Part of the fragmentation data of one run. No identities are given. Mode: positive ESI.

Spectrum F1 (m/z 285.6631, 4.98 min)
mz,intensity
178.082,12
191.105,9
205.119,9
206.112,27
215.120,57
224.123,100
233.130,70
236.134,11
242.135,73
251.142,41
260.144,74
263.149,15
272.151,24
274.154,23

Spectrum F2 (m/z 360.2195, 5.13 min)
mz,intensity
85.029,28
95.086,16
131.087,27
145.099,21
173.131,22
201.129,17
211.105,17
219.135,17
283.192,17
299.198,31
343.168,22
343.193,20
343.226,16
360.219,100

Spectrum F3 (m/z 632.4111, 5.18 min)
mz,intensity
159.116,6
355.263,15
356.265,5
373.272,7
391.287,7
411.217,8
429.233,13
430.231,8
447.240,40
448.244,6
465.253,8
629.325,6
630.422,4
632.416,100

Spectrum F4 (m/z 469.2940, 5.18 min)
mz,intensity
355.262,21
411.221,14
429.229,23
430.234,10
431.274,13
437.274,31
437.780,25
446.279,100
446.779,50
447.241,73
448.244,20
448.784,12
457.784,21
465.254,15

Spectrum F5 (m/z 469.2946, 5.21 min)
mz,intensity
355.262,26
411.223,15
429.229,26
431.274,19
437.273,27
437.773,17
446.280,100
446.781,59
447.240,84
448.246,28
448.783,13
449.282,13
457.784,12
465.253,17

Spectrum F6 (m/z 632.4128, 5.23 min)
mz,intensity
180.099,6
301.151,9
337.251,9
355.261,27
373.273,11
393.207,6
411.219,6
429.230,26
447.242,40
448.244,9
465.248,10
614.911,6
630.321,7
632.412,100

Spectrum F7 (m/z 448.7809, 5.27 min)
mz,intensity
290.211,43
355.263,24
410.253,30
411.292,24
413.308,20
419.261,32
427.252,31
428.271,23
429.229,43
437.278,57
446.284,100
446.784,21
447.244,77
447.276,58

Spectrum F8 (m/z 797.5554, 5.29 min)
mz,intensity
159.117,6
353.244,36
354.250,8
355.262,12
371.257,100
372.258,19
373.270,14
387.175,3
389.192,5
389.267,36
390.267,5
391.209,5
391.277,9
392.283,4

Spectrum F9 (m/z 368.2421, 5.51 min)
mz,intensity
117.069,64
159.118,63
168.099,37
245.163,44
251.175,47
252.195,100
253.201,39
269.184,48
285.180,42
302.176,48
305.211,59
331.186,41
351.216,75
366.219,43

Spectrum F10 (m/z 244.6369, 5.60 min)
mz,intensity
81.071,6
160.131,11
169.071,7
170.074,10
184.094,13
190.090,10
202.112,7
206.118,9
224.123,71
225.160,9
233.128,83
234.142,10
241.131,11
242.134,100

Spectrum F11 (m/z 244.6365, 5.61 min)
mz,intensity
81.072,15
170.073,14
177.045,14
177.083,11
183.087,24
186.081,11
191.103,13
206.110,18
214.101,11
215.114,20
224.125,46
226.210,11
233.129,100
242.134,81

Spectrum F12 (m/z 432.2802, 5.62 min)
mz,intensity
85.029,9
161.131,4
223.204,8
287.220,12
325.238,7
355.262,7
373.291,4
413.304,12
415.318,17
416.325,6
430.214,4
430.263,5
430.316,100
432.278,31

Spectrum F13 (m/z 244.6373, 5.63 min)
mz,intensity
118.090,14
127.107,12
142.053,20
157.042,14
206.110,17
215.119,16
222.093,17
222.175,13
224.126,92
225.152,18
227.189,15
232.070,15
233.129,61
242.133,100

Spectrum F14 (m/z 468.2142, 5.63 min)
mz,intensity
133.100,10
162.090,35
163.073,11
206.081,43
343.128,100
344.134,14
355.260,13
373.263,9
413.303,10
431.288,18
431.316,12
465.266,18
466.249,11
468.209,18

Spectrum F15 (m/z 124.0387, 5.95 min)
mz,intensity
80.051,11
124.040,100

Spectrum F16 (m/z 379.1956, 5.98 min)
mz,intensity
85.101,15
93.071,21
119.085,16
135.081,21
151.075,23
173.137,15
271.201,15
313.181,24
331.201,15
361.179,18
361.231,16
377.194,14
377.226,19
379.196,100

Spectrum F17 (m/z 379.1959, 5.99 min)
mz,intensity
93.069,14
95.085,14
98.061,13
131.083,15
165.125,12
243.088,13
313.184,25
331.189,17
361.184,13
361.230,15
363.284,17
377.233,31
377.320,16
379.196,100

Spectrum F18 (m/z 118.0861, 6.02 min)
mz,intensity
105.519,13
118.085,100

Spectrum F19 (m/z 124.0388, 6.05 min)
mz,intensity
123.052,11
123.089,5
124.039,100
124.086,15

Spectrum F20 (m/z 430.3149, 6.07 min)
mz,intensity
85.030,8
133.064,6
137.045,9
171.116,6
189.125,6
195.175,5
259.186,12
297.205,13
331.266,6
397.304,6
411.325,9
413.307,8
428.278,5
430.315,100

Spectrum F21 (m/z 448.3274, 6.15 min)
mz,intensity
250.255,16
262.254,17
271.206,11
292.260,13
382.284,9
394.284,13
395.298,8
412.309,32
413.309,31
429.302,11
430.310,61
431.305,15
433.258,8
448.324,100

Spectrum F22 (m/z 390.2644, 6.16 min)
mz,intensity
85.031,18
119.087,12
133.101,10
249.186,20
257.154,10
309.260,19
355.263,29
356.270,11
370.291,10
371.257,12
373.235,15
373.273,21
388.308,24
390.267,100

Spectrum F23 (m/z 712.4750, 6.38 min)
mz,intensity
250.251,5
261.189,2
262.249,8
275.160,3
280.261,100
281.266,28
298.271,61
299.275,13
300.285,3
437.201,2
694.365,3
709.395,3
710.346,3
712.482,8

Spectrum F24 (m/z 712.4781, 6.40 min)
mz,intensity
119.085,4
147.119,4
180.100,3
249.159,3
250.251,7
262.253,5
280.262,100
281.265,10
282.259,3
298.272,46
299.276,16
356.269,3
710.374,4
712.481,6

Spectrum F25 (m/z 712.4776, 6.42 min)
mz,intensity
147.112,6
250.256,11
262.251,7
280.263,100
281.265,24
293.194,6
298.272,81
299.273,16
331.193,7
415.213,8
431.284,7
498.209,6
710.401,15
712.478,28

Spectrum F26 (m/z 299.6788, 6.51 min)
mz,intensity
215.116,20
224.119,41
229.136,21
238.140,29
247.143,83
256.149,100
257.157,25
265.155,96
266.158,24
268.161,58
274.160,23
277.164,22
280.263,85
286.167,18

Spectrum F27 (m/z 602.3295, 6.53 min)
mz,intensity
188.092,8
220.036,9
286.068,5
299.256,100
300.260,14
304.072,14
518.287,6
539.290,7
566.310,10
584.315,18
599.249,12
600.250,6
600.333,7
602.331,68

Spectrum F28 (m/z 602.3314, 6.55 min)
mz,intensity
188.092,5
220.034,8
268.056,6
299.257,100
300.260,16
301.155,10
304.075,14
465.185,5
518.290,7
566.305,11
584.324,7
599.250,7
600.418,5
602.331,48

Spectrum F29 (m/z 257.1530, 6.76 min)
mz,intensity
81.072,33
121.098,31
149.068,26
184.073,25
197.102,23
216.127,31
225.130,100
226.138,32
234.139,79
236.819,19
242.138,25
246.152,44
250.093,22
255.087,19

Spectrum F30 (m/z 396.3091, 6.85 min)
mz,intensity
81.073,21
85.029,100
107.053,21
125.070,27
133.104,36
147.120,23
197.079,25
321.283,29
357.277,33
379.188,24
379.305,34
381.318,29
394.214,23
394.297,93

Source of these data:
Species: Mus musculus
MS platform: maXis
Method: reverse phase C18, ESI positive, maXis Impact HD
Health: FVB, NASH driven HCC
Extract: ethanol-water (9:1)
Strain: FVB
Antibiotics: none
Treatment: high-fat diet
Material: feces
Time: 5 months
Study: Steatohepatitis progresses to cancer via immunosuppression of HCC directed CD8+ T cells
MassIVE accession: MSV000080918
